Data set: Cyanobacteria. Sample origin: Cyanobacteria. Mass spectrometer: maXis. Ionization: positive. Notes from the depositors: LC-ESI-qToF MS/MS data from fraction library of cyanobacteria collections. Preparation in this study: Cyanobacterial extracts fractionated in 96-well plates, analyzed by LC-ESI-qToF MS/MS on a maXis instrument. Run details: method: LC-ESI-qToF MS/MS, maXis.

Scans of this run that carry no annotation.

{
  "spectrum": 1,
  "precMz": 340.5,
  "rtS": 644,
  "mz": [107.1, 144.1, 299.3, 315.9, 338.1, 338.2, 338.3, 338.3, 340.2, 340.4, 340.4, 340.7],
  "intensity": [48, 71, 72, 57, 48, 57, 52, 40, 55, 999, 159, 75]
}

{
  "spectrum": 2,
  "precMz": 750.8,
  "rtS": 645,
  "mz": [226.9, 653.3, 693.4, 694.4, 695.3, 709.3, 709.4, 710.4, 711.4, 712.4, 713.4, 746.8, 747.5, 747.8, 750.4, 750.5, 750.5],
  "intensity": [23, 22, 32, 13, 11, 10, 999, 480, 542, 186, 49, 25, 11, 19, 23, 17, 16]
}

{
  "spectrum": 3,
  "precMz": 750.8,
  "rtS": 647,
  "mz": [159.0, 227.0, 631.4, 653.3, 693.3, 694.4, 695.3, 709.4, 710.4, 711.4, 712.4, 713.4, 746.8, 747.8, 748.8, 750.4],
  "intensity": [11, 18, 13, 14, 23, 17, 18, 999, 448, 565, 187, 33, 14, 11, 13, 32]
}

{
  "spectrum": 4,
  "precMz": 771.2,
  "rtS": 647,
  "mz": [84.3, 91.0, 92.0, 159.0, 173.2, 226.9, 263.1, 361.0, 362.9, 414.3, 430.9, 435.2, 473.1, 498.9, 499.9, 566.9, 588.3, 634.9, 635.9, 702.9, 770.9, 771.5],
  "intensity": [96, 82, 82, 215, 95, 999, 87, 86, 391, 86, 406, 113, 86, 173, 151, 233, 87, 151, 126, 138, 91, 153]
}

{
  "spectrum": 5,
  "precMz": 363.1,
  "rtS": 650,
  "mz": [102.2, 154.7, 159.0, 159.1, 177.0, 205.1, 226.9, 228.0, 250.9, 252.9, 287.3, 307.3, 315.1, 315.2, 342.9, 343.1, 361.2, 361.2, 363.2, 363.2, 363.3, 363.3],
  "intensity": [45, 67, 999, 52, 50, 52, 782, 45, 59, 70, 81, 50, 65, 45, 57, 60, 97, 49, 68, 81, 75, 49]
}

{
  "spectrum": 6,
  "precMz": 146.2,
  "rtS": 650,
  "mz": [49.2, 55.9, 62.9, 63.9, 65.4, 98.4, 100.0, 100.1, 104.0, 105.1, 105.6, 106.0, 110.5, 122.0, 124.0, 132.0, 132.0, 132.1, 133.0, 133.1, 134.0, 146.1],
  "intensity": [52, 72, 60, 69, 51, 54, 63, 162, 441, 52, 59, 178, 72, 483, 148, 540, 54, 63, 63, 59, 348, 999]
}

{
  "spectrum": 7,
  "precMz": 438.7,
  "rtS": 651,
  "mz": [159.0, 174.8, 214.3, 235.9, 242.3, 261.2, 266.0, 316.4, 316.7, 329.2, 333.0, 361.1, 368.3, 371.2, 399.2, 403.0, 436.0, 436.3, 438.3, 438.4, 438.5, 439.0],
  "intensity": [8, 11, 16, 11, 10, 9, 8, 8, 9, 8, 10, 8, 10, 24, 10, 9, 9, 10, 8, 11, 999, 9]
}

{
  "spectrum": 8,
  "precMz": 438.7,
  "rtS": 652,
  "mz": [186.2, 188.9, 201.8, 242.3, 301.7, 301.8, 305.2, 340.0, 360.2, 371.2, 373.9, 374.0, 388.8, 406.2, 407.2, 423.8, 432.3, 438.4, 438.5, 438.6, 438.7, 439.0],
  "intensity": [9, 8, 9, 17, 9, 11, 9, 10, 11, 15, 10, 9, 9, 9, 9, 10, 11, 8, 999, 16, 9, 10]
}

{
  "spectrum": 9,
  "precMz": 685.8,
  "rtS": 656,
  "mz": [76.9, 201.0, 227.0, 245.0, 253.9, 346.9, 360.2, 363.0, 371.2, 380.0, 441.4, 455.5, 550.0, 585.7, 620.5, 660.6, 668.6, 682.5, 682.8, 683.6, 685.6, 685.7],
  "intensity": [93, 89, 79, 87, 79, 107, 97, 75, 87, 75, 83, 75, 71, 87, 79, 103, 95, 77, 75, 305, 999, 91]
}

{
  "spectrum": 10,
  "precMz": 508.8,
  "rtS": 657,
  "mz": [139.5, 171.1, 185.0, 186.0, 256.4, 256.4, 257.4, 264.3, 296.9, 371.3, 441.5, 442.5, 443.1, 449.2, 457.0, 464.7, 472.0, 474.5, 474.6, 506.8, 508.5, 508.8],
  "intensity": [31, 33, 37, 37, 31, 33, 35, 31, 41, 63, 75, 35, 36, 42, 33, 31, 36, 34, 35, 50, 36, 999]
}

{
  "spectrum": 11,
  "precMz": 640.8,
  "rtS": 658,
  "mz": [53.6, 54.2, 147.1, 162.0, 214.3, 227.1, 229.1, 240.8, 334.4, 363.1, 365.1, 403.2, 416.1, 550.2, 569.6, 574.8, 576.9, 587.8, 638.8, 639.0, 640.8, 640.9],
  "intensity": [44, 51, 57, 48, 39, 67, 47, 45, 43, 39, 48, 37, 46, 38, 37, 52, 55, 37, 37, 70, 999, 48]
}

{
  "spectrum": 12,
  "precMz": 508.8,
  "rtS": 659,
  "mz": [91.0, 185.0, 201.1, 210.2, 228.1, 241.2, 256.4, 257.4, 270.4, 289.1, 307.0, 371.3, 446.0, 466.5, 469.4, 475.5, 505.8, 506.8, 508.6, 508.7, 508.8, 508.9],
  "intensity": [41, 41, 49, 43, 45, 43, 52, 47, 66, 42, 47, 52, 40, 44, 44, 44, 57, 62, 64, 66, 999, 59]
}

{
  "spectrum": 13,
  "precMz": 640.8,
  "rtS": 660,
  "mz": [115.2, 122.2, 159.0, 225.2, 227.1, 265.3, 283.4, 311.4, 311.4, 371.3, 389.5, 409.4, 505.0, 570.6, 576.8, 582.1, 589.8, 617.6, 638.3, 638.8, 638.8, 640.8],
  "intensity": [27, 32, 25, 24, 77, 30, 29, 28, 26, 28, 24, 24, 32, 32, 36, 30, 24, 25, 26, 26, 26, 999]
}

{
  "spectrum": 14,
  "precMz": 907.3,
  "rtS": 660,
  "mz": [159.0, 227.1, 363.1, 391.1, 431.1, 439.7, 455.4, 494.8, 499.1, 513.5, 567.2, 635.2, 659.7, 703.2, 704.2, 771.2, 853.9, 886.0, 887.0, 904.0, 905.0, 907.1],
  "intensity": [176, 999, 160, 119, 344, 116, 116, 114, 146, 116, 125, 178, 125, 349, 116, 180, 187, 125, 192, 531, 312, 132]
}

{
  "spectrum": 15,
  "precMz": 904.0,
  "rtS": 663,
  "mz": [159.0, 195.4, 227.1, 228.1, 295.1, 363.1, 425.3, 431.1, 473.5, 499.1, 567.2, 635.2, 703.2, 771.2, 825.9, 826.0, 839.2, 853.9, 886.0, 887.0, 904.0, 904.1],
  "intensity": [356, 149, 999, 190, 242, 490, 117, 220, 136, 220, 142, 321, 119, 121, 114, 166, 140, 155, 173, 117, 516, 179]
}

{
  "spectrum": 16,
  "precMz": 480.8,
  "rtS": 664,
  "mz": [142.2, 228.3, 228.4, 233.9, 235.4, 242.4, 259.4, 270.5, 284.4, 286.4, 373.9, 383.0, 400.7, 411.3, 413.5, 441.5, 459.0, 460.3, 475.8, 478.7, 478.8, 480.8],
  "intensity": [32, 45, 46, 32, 30, 42, 35, 31, 31, 40, 38, 32, 29, 40, 37, 118, 37, 29, 31, 37, 45, 999]
}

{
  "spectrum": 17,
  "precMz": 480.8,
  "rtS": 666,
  "mz": [108.0, 210.2, 211.1, 217.0, 227.1, 242.4, 256.4, 270.5, 282.4, 285.4, 310.2, 316.1, 327.0, 330.5, 437.6, 441.3, 441.5, 442.5, 459.9, 473.0, 480.8, 480.9],
  "intensity": [26, 47, 22, 23, 41, 24, 44, 24, 21, 26, 22, 26, 28, 21, 22, 22, 59, 26, 23, 22, 999, 34]
}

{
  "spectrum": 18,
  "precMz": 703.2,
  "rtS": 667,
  "mz": [65.1, 159.0, 199.3, 227.1, 266.1, 272.2, 295.0, 337.1, 345.3, 353.9, 358.8, 363.1, 431.1, 432.1, 461.2, 499.1, 500.1, 567.2, 635.2, 663.8, 699.8, 703.2],
  "intensity": [48, 143, 52, 488, 62, 46, 46, 64, 72, 64, 45, 478, 999, 77, 68, 233, 60, 150, 105, 47, 49, 95]
}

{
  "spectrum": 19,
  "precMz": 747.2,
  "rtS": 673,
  "mz": [83.3, 227.1, 431.1, 441.5, 495.8, 609.2, 631.7, 653.6, 654.6, 655.6, 693.7, 694.8, 695.7, 703.2, 709.7, 710.7, 711.5, 711.7, 747.2],
  "intensity": [12, 14, 21, 10, 11, 13, 12, 17, 13, 14, 52, 18, 21, 10, 999, 332, 13, 231, 49]
}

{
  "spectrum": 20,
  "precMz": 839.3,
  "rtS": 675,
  "mz": [149.2, 159.0, 163.2, 216.9, 227.1, 227.1, 277.1, 278.4, 363.1, 364.1, 397.5, 431.1, 455.5, 470.2, 499.1, 540.6, 567.2, 569.2, 635.2, 703.2, 705.2, 839.0],
  "intensity": [85, 221, 76, 76, 999, 71, 78, 69, 93, 98, 85, 140, 64, 69, 195, 69, 144, 65, 178, 313, 103, 75]
}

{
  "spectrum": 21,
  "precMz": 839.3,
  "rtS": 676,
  "mz": [130.1, 159.0, 201.0, 210.1, 227.1, 266.1, 295.1, 337.1, 357.7, 363.1, 379.1, 405.1, 431.1, 459.4, 499.1, 555.6, 567.2, 576.8, 593.1, 635.2, 703.2, 839.0],
  "intensity": [64, 136, 72, 78, 999, 75, 133, 75, 88, 115, 70, 73, 294, 70, 102, 72, 339, 69, 69, 112, 175, 81]
}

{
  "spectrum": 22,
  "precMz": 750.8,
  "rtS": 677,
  "mz": [494.8, 635.2, 653.6, 693.7, 694.7, 695.7, 696.7, 709.3, 709.7, 710.7, 711.7, 711.9, 712.7, 713.7, 716.5, 747.2, 748.2, 749.2, 750.8],
  "intensity": [16, 10, 14, 52, 11, 21, 19, 12, 999, 346, 537, 13, 193, 35, 13, 14, 26, 10, 29]
}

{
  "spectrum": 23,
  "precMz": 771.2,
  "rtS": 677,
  "mz": [52.3, 95.1, 101.7, 130.0, 159.0, 227.1, 228.1, 295.1, 345.3, 353.1, 363.1, 364.1, 367.0, 431.1, 441.5, 494.0, 499.1, 501.2, 567.2, 635.2, 637.2, 771.2],
  "intensity": [85, 80, 101, 98, 256, 999, 87, 114, 87, 80, 130, 82, 90, 105, 78, 78, 419, 112, 250, 99, 87, 112]
}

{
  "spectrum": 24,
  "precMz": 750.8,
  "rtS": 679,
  "mz": [159.0, 227.1, 363.1, 431.1, 494.6, 494.8, 653.6, 693.7, 694.7, 703.2, 709.7, 710.7, 711.7, 711.9, 712.7, 713.6, 713.7, 747.2, 748.2, 749.2, 750.8, 750.9],
  "intensity": [15, 34, 19, 24, 14, 21, 20, 41, 15, 16, 999, 500, 528, 17, 216, 14, 45, 51, 60, 27, 37, 14]
}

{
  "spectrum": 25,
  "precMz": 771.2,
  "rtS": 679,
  "mz": [148.5, 159.0, 164.6, 190.7, 217.0, 219.0, 227.1, 295.0, 296.1, 313.2, 341.1, 363.1, 431.1, 473.3, 499.1, 500.2, 521.5, 538.2, 567.2, 635.2, 769.4, 771.2],
  "intensity": [94, 276, 79, 69, 68, 77, 999, 83, 77, 77, 71, 210, 286, 97, 258, 72, 71, 74, 248, 173, 71, 94]
}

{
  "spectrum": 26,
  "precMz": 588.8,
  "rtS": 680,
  "mz": [84.0, 184.9, 247.3, 252.9, 295.3, 307.2, 351.0, 353.0, 375.3, 386.3, 422.3, 455.4, 520.2, 521.3, 528.5, 543.5, 549.5, 554.5, 555.5, 585.5, 588.7, 589.0],
  "intensity": [103, 75, 103, 132, 87, 95, 85, 87, 85, 89, 101, 79, 81, 95, 122, 75, 77, 83, 77, 77, 999, 106]
}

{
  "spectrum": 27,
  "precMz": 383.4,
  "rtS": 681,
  "mz": [106.9, 121.0, 161.2, 175.1, 187.1, 188.1, 217.1, 227.0, 228.3, 247.2, 298.3, 307.1, 315.3, 317.3, 332.1, 342.3, 343.3, 344.3, 345.3, 381.4, 383.4, 383.5],
  "intensity": [78, 64, 61, 64, 62, 62, 72, 68, 69, 71, 61, 71, 182, 115, 69, 999, 266, 418, 139, 65, 155, 93]
}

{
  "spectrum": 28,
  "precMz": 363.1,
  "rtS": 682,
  "mz": [58.7, 78.8, 91.0, 134.2, 159.0, 160.0, 161.0, 200.0, 226.9, 228.0, 229.0, 263.1, 297.0, 314.9, 321.1, 327.2, 360.3, 361.2, 361.3, 363.2, 363.2, 363.2],
  "intensity": [48, 35, 42, 40, 524, 83, 48, 38, 999, 128, 61, 45, 36, 43, 42, 42, 41, 50, 48, 65, 58, 80]
}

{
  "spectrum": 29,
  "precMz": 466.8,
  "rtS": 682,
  "mz": [109.7, 121.0, 130.0, 159.0, 161.0, 214.2, 226.9, 242.3, 255.3, 260.9, 280.9, 281.9, 323.4, 329.1, 335.5, 348.2, 362.9, 463.5, 463.8, 464.5, 466.5, 466.8],
  "intensity": [64, 47, 42, 59, 59, 38, 76, 39, 55, 51, 39, 42, 41, 42, 60, 41, 41, 42, 84, 109, 999, 45]
}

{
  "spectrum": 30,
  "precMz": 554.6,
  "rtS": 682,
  "mz": [282.3, 311.3, 363.7, 386.2, 405.2, 441.2, 442.2, 453.5, 483.5, 491.1, 497.3, 498.3, 499.3, 524.9, 550.6, 551.6, 551.7, 552.6, 554.3, 554.4, 554.6, 554.9],
  "intensity": [31, 36, 30, 32, 31, 137, 33, 34, 32, 30, 999, 434, 79, 32, 33, 51, 29, 82, 30, 91, 51, 61]
}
